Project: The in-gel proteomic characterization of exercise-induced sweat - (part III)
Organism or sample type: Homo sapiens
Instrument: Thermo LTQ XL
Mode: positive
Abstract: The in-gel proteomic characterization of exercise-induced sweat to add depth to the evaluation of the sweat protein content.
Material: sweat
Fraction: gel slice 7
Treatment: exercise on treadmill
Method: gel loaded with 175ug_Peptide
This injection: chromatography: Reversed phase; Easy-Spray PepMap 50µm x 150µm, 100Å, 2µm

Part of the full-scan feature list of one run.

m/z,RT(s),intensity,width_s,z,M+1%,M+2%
661.501,2497,3.5e4,37,-,-,-
452.359,2497,3.4e4,27,-,-,-
454.328,2497,2.5e4,46,-,-,-
435.333,2497,2.4e4,27,-,-,-
453.344,2497,2.3e4,37,-,-,-
1109.538,2524,2.7e4,65,1,67,-
995.497,2524,1.8e4,47,1,60,-
1210.582,2524,1.8e4,75,1,85,-
657.235,2534,2.7e4,57,-,-,-
1255.828,2534,1.5e4,29,-,-,-
861.914,2543,1.3e4,29,-,-,-
1121.527,2647,1.4e5,27,1,61,15
1234.612,2647,5.4e4,27,1,65,21
1064.506,2647,2.8e4,27,1,44,-
830.405,2647,1.9e4,27,-,-,-
977.473,2647,1.4e4,27,-,-,-
383.266,2696,5.9e4,37,-,-,-
871.431,2696,5.3e4,47,-,-,-
1116.181,2705,6.2e5,81,-,-,-
1115.981,2705,4.9e5,88,-,-,-
1116.382,2705,4.6e5,72,-,-,-
1115.781,2705,3.7e5,47,-,-,-
1116.582,2705,3.1e5,63,-,-,-
1147.096,2705,1.1e5,38,1,20,-
1114.585,2705,1.1e5,28,2,91,-
1016.541,2705,1.1e5,71,2,117,-
787.950,2705,1.1e5,72,2,74,-
1146.845,2705,7.5e4,28,2,98,-
1115.338,2705,6.3e4,28,-,-,-
1147.598,2705,6.3e4,100,-,-,-
1394.726,2705,5.5e4,91,-,-,-
1114.334,2705,4.4e4,28,-,-,-
1395.226,2705,4.4e4,38,-,-,-
844.493,2705,4.4e4,72,2,57,-
1073.586,2705,4.0e4,38,1,29,-
959.028,2705,3.9e4,72,2,106,-
1100.581,2705,3.6e4,54,-,-,-
1394.474,2705,3.5e4,81,2,143,-
902.006,2705,3.3e4,38,2,92,-
930.152,2705,3.2e4,38,2,87,-
1127.582,2705,2.4e4,69,-,-,-
1124.108,2705,2.4e4,38,-,-,-
1100.831,2705,2.3e4,38,-,-,-
1445.745,2705,1.4e4,47,-,-,-
1107.177,2734,2.3e5,35,1,13,47
1112.983,2742,5.9e6,34,1,5,-
1112.783,2742,5.3e6,25,1,17,-
1113.183,2742,4.7e6,34,1,4,-
1112.583,2742,3.5e6,25,1,51,-
1113.384,2742,3.5e6,25,1,2,-
878.437,2742,2.8e6,82,1,41,9
779.368,2742,2.1e6,82,1,32,6
779.953,2742,1.1e6,44,2,80,-
1112.382,2742,1.0e6,25,-,-,-
1143.098,2742,1.0e6,25,1,11,-
991.521,2742,9.5e5,82,1,46,12
1008.544,2742,8.3e5,53,2,107,-
1110.838,2742,8.1e5,34,1,19,-
551.257,2742,7.0e5,82,1,19,-
1142.847,2742,7.0e5,44,2,116,-
1143.599,2742,6.4e5,35,-,-,-
1110.586,2742,6.3e5,44,2,132,-
1045.564,2742,5.6e5,72,1,49,16
1201.691,2742,5.5e5,44,1,66,22
1111.339,2742,5.3e5,34,-,-,-
932.480,2742,5.0e5,44,1,42,13
1120.564,2742,5.0e5,53,1,44,13
1390.727,2742,4.8e5,34,2,87,-
664.341,2742,4.6e5,82,1,28,-
437.214,2742,4.0e5,82,1,20,-
836.495,2742,3.9e5,63,2,91,-
951.031,2742,3.3e5,44,2,100,-
758.416,2742,3.3e5,91,1,40,11
927.487,2742,3.0e5,25,-,-,-
1390.476,2742,2.9e5,25,2,187,-
1142.596,2742,2.9e5,44,-,-,-
1177.585,2742,2.9e5,53,1,46,20
894.009,2742,2.9e5,34,2,88,-
1035.811,2742,2.9e5,25,-,-,-
1110.336,2742,2.8e5,63,-,-,-
1110.181,2742,2.8e5,35,-,-,-
1314.775,2742,2.7e5,44,1,74,31
1138.594,2742,2.7e5,25,2,82,-
1109.980,2742,2.7e5,44,1,19,-
666.284,2742,2.7e5,53,1,26,-
1096.583,2742,2.6e5,34,-,-,-
1065.087,2742,2.5e5,34,2,91,-
714.433,2742,2.5e5,82,2,83,-
409.219,2742,2.4e5,82,1,19,-
850.442,2742,2.3e5,82,1,39,-
1171.369,2742,2.1e5,44,2,93,-
1110.381,2742,2.1e5,35,-,-,-
1096.332,2742,2.0e5,25,2,105,-
1067.821,2742,2.0e5,63,2,97,-
1068.071,2742,2.0e5,81,2,76,-
1109.579,2742,1.9e5,53,-,-,-
1427.860,2742,1.8e5,44,1,72,26
590.326,2742,1.8e5,72,1,22,-
1558.900,2742,1.8e5,34,1,80,36
1116.782,2742,1.8e5,91,-,-,-
458.188,2742,1.8e5,44,-,-,-
1110.898,2742,1.8e5,44,-,-,-
1003.796,2742,1.8e5,54,2,72,-
1003.545,2742,1.8e5,25,2,67,-
1107.377,2742,1.8e5,44,-,-,-
496.264,2742,1.7e5,35,2,53,-
845.448,2742,1.7e5,100,1,48,-
1143.911,2742,1.6e5,44,3,244,-
1106.334,2742,1.6e5,35,2,167,-
1138.342,2742,1.6e5,34,2,193,-
927.319,2742,1.6e5,44,3,159,-
1171.118,2742,1.6e5,25,2,157,-
1036.311,2742,1.5e5,91,-,-,-
1201.143,2742,1.5e5,25,2,112,-
1097.084,2742,1.5e5,54,-,-,-
657.891,2742,1.4e5,44,2,50,-
439.722,2742,1.4e5,44,2,49,-
661.363,2742,1.4e5,44,-,-,-
924.484,2742,1.4e5,54,3,87,-
1291.629,2742,1.4e5,62,1,56,17
1106.083,2742,1.4e5,25,2,131,-
526.335,2742,1.3e5,44,1,21,-
390.188,2742,1.3e5,82,2,24,-
1390.224,2742,1.3e5,25,-,-,-
1116.112,2742,1.2e5,34,-,-,-
636.346,2742,1.2e5,72,1,29,-
710.839,2742,1.2e5,44,2,76,-
1106.977,2742,1.1e5,44,1,50,25
1107.778,2742,1.1e5,44,-,-,-
489.278,2742,1.1e5,82,-,-,-
523.262,2742,1.1e5,82,-,-,-
1111.233,2742,1.1e5,44,-,-,-
480.220,2742,1.0e5,82,-,-,-
928.155,2742,9.8e4,63,-,-,-
589.296,2742,9.8e4,44,2,36,-
430.157,2742,9.7e4,72,-,-,-
639.419,2742,9.7e4,100,-,-,-
765.353,2742,9.5e4,91,1,39,-
1258.164,2742,9.3e4,34,2,140,-
1138.241,2742,9.0e4,53,1,73,-
1003.294,2742,8.6e4,44,-,-,-
1067.570,2742,8.6e4,63,-,-,-
1251.676,2742,8.5e4,25,-,-,-
1437.245,2742,8.4e4,63,1,110,-
958.500,2742,8.3e4,25,3,142,-
1420.671,2742,8.2e4,100,1,80,27
1134.586,2742,8.2e4,53,-,-,-
1117.579,2742,8.1e4,72,-,-,-
1117.378,2742,8.1e4,35,-,-,-
506.235,2742,7.9e4,82,-,-,-
1101.570,2742,7.8e4,63,-,-,-
359.171,2742,7.8e4,53,-,-,-
376.194,2742,7.7e4,72,-,-,-
438.173,2742,7.6e4,82,-,-,-
1167.113,2742,7.6e4,44,2,102,-
514.342,2742,7.4e4,53,-,-,-
1288.703,2742,7.3e4,25,1,50,-
1134.338,2742,7.1e4,44,2,104,-
1070.318,2742,7.0e4,25,2,100,-
413.251,2742,7.0e4,72,-,-,-
627.426,2742,6.8e4,62,-,-,-
1225.142,2742,6.8e4,34,-,-,-
558.215,2742,6.8e4,44,-,-,-
877.526,2742,6.8e4,44,-,-,-
1396.972,2742,6.7e4,34,-,-,-
646.318,2742,6.6e4,44,2,66,-
1070.566,2742,6.6e4,53,-,-,-
1031.304,2742,6.5e4,62,1,97,-
1114.836,2742,6.5e4,81,-,-,-
1137.678,2742,6.3e4,91,1,82,-
774.869,2742,6.3e4,53,2,76,-
1181.607,2742,6.3e4,44,3,201,-
1296.305,2742,6.2e4,35,3,197,-
762.342,2742,6.2e4,82,-,-,-
1064.066,2742,6.1e4,62,-,-,-
740.467,2742,6.0e4,128,-,-,-
601.348,2742,5.7e4,91,2,69,-
1000.620,2742,5.6e4,72,1,65,-
963.526,2742,5.5e4,44,-,-,-
1566.849,2742,5.5e4,25,-,-,-
1063.819,2742,5.2e4,34,-,-,-
1123.766,2742,5.2e4,72,-,-,-
559.236,2742,5.1e4,53,-,-,-
473.214,2742,5.0e4,44,-,-,-
498.340,2742,4.9e4,72,-,-,-
579.288,2742,4.9e4,44,-,-,-
673.403,2742,4.8e4,91,-,-,-
707.384,2742,4.8e4,101,-,-,-
1000.532,2742,4.7e4,62,-,-,-
425.725,2742,4.7e4,63,-,-,-
1189.647,2742,4.6e4,34,-,-,-
1343.204,2742,4.5e4,146,2,249,-
1103.329,2742,4.5e4,72,-,-,-
927.152,2742,4.4e4,63,-,-,-
1103.579,2742,4.4e4,44,2,74,-
853.551,2742,4.3e4,91,-,-,-
930.319,2742,4.3e4,44,-,-,-
1275.177,2742,4.2e4,91,-,-,-
1202.508,2742,4.2e4,72,-,-,-
1092.077,2742,4.1e4,81,-,-,-
